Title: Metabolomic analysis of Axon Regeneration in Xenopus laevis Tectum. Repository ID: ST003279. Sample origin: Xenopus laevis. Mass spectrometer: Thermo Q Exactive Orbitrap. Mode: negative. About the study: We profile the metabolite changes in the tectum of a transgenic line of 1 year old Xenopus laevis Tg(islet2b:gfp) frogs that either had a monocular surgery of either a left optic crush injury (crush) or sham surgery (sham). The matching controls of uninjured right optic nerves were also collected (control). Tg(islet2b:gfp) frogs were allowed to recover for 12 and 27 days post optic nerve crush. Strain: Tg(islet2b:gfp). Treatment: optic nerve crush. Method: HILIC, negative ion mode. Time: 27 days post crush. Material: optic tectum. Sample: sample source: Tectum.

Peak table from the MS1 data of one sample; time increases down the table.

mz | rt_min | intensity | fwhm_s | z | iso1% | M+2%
330.9641 | 5.75 | 1.1e4 | 9 | - | - | -
87.7180 | 5.75 | 1.1e4 | 5 | - | - | -
87.7195 | 5.75 | 1.1e4 | 7 | - | - | -
202.0662 | 5.75 | 7.4e3 | 9 | - | - | -
215.0325 | 5.77 | 3.4e5 | 3 | - | - | -
214.1347 | 5.77 | 3.1e5 | 3 | 1 | 14 | -
186.1032 | 5.77 | 2.9e5 | 4 | 1 | 11 | -
200.1189 | 5.77 | 2.7e5 | 3 | 1 | 14 | -
155.8734 | 5.77 | 2.4e5 | 3 | - | - | -
190.9280 | 5.77 | 2.4e5 | 4 | - | - | -
125.8993 | 5.77 | 2.2e5 | 3 | - | - | -
138.8592 | 5.77 | 2.0e5 | 3 | - | - | -
84.9500 | 5.77 | 2.0e5 | 4 | - | - | -
256.0498 | 5.77 | 1.9e5 | 3 | 1 | 12 | 30
104.9528 | 5.77 | 1.8e5 | 4 | - | - | -
248.9606 | 5.77 | 1.7e5 | 5 | - | - | -
170.9436 | 5.77 | 1.6e5 | 3 | - | - | -
180.8991 | 5.77 | 1.5e5 | 4 | - | - | -
125.8981 | 5.77 | 1.4e5 | 3 | - | - | -
162.8384 | 5.77 | 1.2e5 | 3 | - | - | -
160.8413 | 5.77 | 1.2e5 | 5 | - | - | -
217.0296 | 5.77 | 1.1e5 | 3 | 1 | 8 | -
221.8004 | 5.77 | 1.1e5 | 3 | - | - | -
196.9466 | 5.77 | 1.1e5 | 4 | - | - | -
148.0066 | 5.77 | 1.1e5 | 3 | - | - | -
235.0836 | 5.77 | 1.0e5 | 4 | 1 | 11 | -
238.9317 | 5.77 | 9.4e4 | 4 | - | - | -
170.8702 | 5.77 | 9.4e4 | 5 | - | - | -
223.7985 | 5.77 | 9.2e4 | 3 | 1 | 19 | 61
135.9701 | 5.77 | 9.2e4 | 3 | - | - | -
157.8717 | 5.77 | 8.8e4 | 4 | - | - | -
250.1118 | 5.77 | 8.8e4 | 3 | 1 | 15 | -
381.1605 | 5.77 | 8.6e4 | 5 | - | - | -
236.0960 | 5.77 | 8.2e4 | 4 | 1 | 14 | 37
222.0802 | 5.77 | 7.5e4 | 4 | - | - | -
258.9162 | 5.77 | 7.2e4 | 5 | - | - | -
264.9348 | 5.77 | 7.0e4 | 4 | - | - | -
127.8963 | 5.77 | 7.0e4 | 5 | - | - | -
100.0029 | 5.77 | 6.7e4 | 5 | - | - | -
172.8672 | 5.77 | 6.7e4 | 5 | - | - | -
232.1091 | 5.77 | 6.6e4 | 4 | - | - | -
118.9297 | 5.77 | 6.6e4 | 5 | - | - | -
192.0510 | 5.77 | 6.5e4 | 4 | - | - | -
92.9268 | 5.77 | 6.2e4 | 4 | - | - | -
182.0220 | 5.77 | 5.6e4 | 4 | - | - | -
206.0126 | 5.77 | 5.6e4 | 4 | - | - | -
128.0343 | 5.77 | 5.6e4 | 4 | - | - | -
316.9482 | 5.77 | 5.5e4 | 4 | - | - | -
230.0783 | 5.77 | 5.5e4 | 5 | - | - | -
157.8704 | 5.77 | 5.5e4 | 4 | - | - | -
244.0958 | 5.77 | 5.4e4 | 4 | 1 | 23 | 34
220.0494 | 5.77 | 5.3e4 | 4 | - | - | -
245.0435 | 5.77 | 5.3e4 | 4 | - | - | -
218.9632 | 5.77 | 5.2e4 | 8 | - | - | -
255.0724 | 5.77 | 5.2e4 | 4 | - | - | -
212.9789 | 5.77 | 5.0e4 | 4 | - | - | -
150.9408 | 5.77 | 4.6e4 | 5 | - | - | -
260.1408 | 5.77 | 4.5e4 | 4 | - | - | -
94.9239 | 5.77 | 4.4e4 | 4 | - | - | -
129.9748 | 5.77 | 4.3e4 | 4 | - | - | -
244.9855 | 5.77 | 4.0e4 | 5 | - | - | -
282.0381 | 5.77 | 3.9e4 | 5 | - | - | -
254.9059 | 5.77 | 3.9e4 | 4 | - | - | -
165.0005 | 5.77 | 3.9e4 | 6 | - | - | -
159.8687 | 5.77 | 3.8e4 | 6 | - | - | -
144.9766 | 5.77 | 3.8e4 | 4 | - | - | -
240.9287 | 5.77 | 3.7e4 | 6 | - | - | -
246.1249 | 5.77 | 3.7e4 | 5 | - | - | -
142.9809 | 5.77 | 3.5e4 | 5 | - | - | -
383.1576 | 5.77 | 3.5e4 | 7 | - | - | -
116.9275 | 5.77 | 3.4e4 | 5 | - | - | -
194.9883 | 5.77 | 3.4e4 | 5 | - | - | -
254.7628 | 5.77 | 3.3e4 | 5 | - | - | -
228.9029 | 5.77 | 3.3e4 | 5 | - | - | -
160.9147 | 5.77 | 3.2e4 | 5 | - | - | -
228.9940 | 5.77 | 3.2e4 | 6 | - | - | -
186.9177 | 5.77 | 3.1e4 | 6 | - | - | -
332.9224 | 5.77 | 3.1e4 | 8 | - | - | -
306.9195 | 5.77 | 3.0e4 | 5 | - | - | -
222.7904 | 5.77 | 2.9e4 | 6 | - | - | -
126.9349 | 5.77 | 2.9e4 | 5 | - | - | -
179.9022 | 5.77 | 2.8e4 | 5 | - | - | -
142.8958 | 5.77 | 2.8e4 | 8 | - | - | -
224.0773 | 5.77 | 2.8e4 | 4 | - | - | -
107.9927 | 5.77 | 2.6e4 | 6 | - | - | -
209.0614 | 5.77 | 2.6e4 | 6 | - | - | -
305.9635 | 5.77 | 2.5e4 | 5 | - | - | -
194.9149 | 5.77 | 2.5e4 | 6 | - | - | -
162.9021 | 5.77 | 2.5e4 | 5 | - | - | -
167.0649 | 5.77 | 2.2e4 | 8 | - | - | -
321.2108 | 5.77 | 2.2e4 | 7 | - | - | -
219.0906 | 5.77 | 2.2e4 | 6 | - | - | -
247.0405 | 5.77 | 2.1e4 | 7 | - | - | -
138.0187 | 5.77 | 2.1e4 | 6 | - | - | -
162.9118 | 5.77 | 2.0e4 | 5 | - | - | -
391.1895 | 5.77 | 2.0e4 | 6 | - | - | -
374.9070 | 5.77 | 1.9e4 | 5 | - | - | -
384.9358 | 5.77 | 1.9e4 | 7 | - | - | -
94.9894 | 5.77 | 1.9e4 | 6 | - | - | -
316.8750 | 5.77 | 1.8e4 | 12 | - | - | -
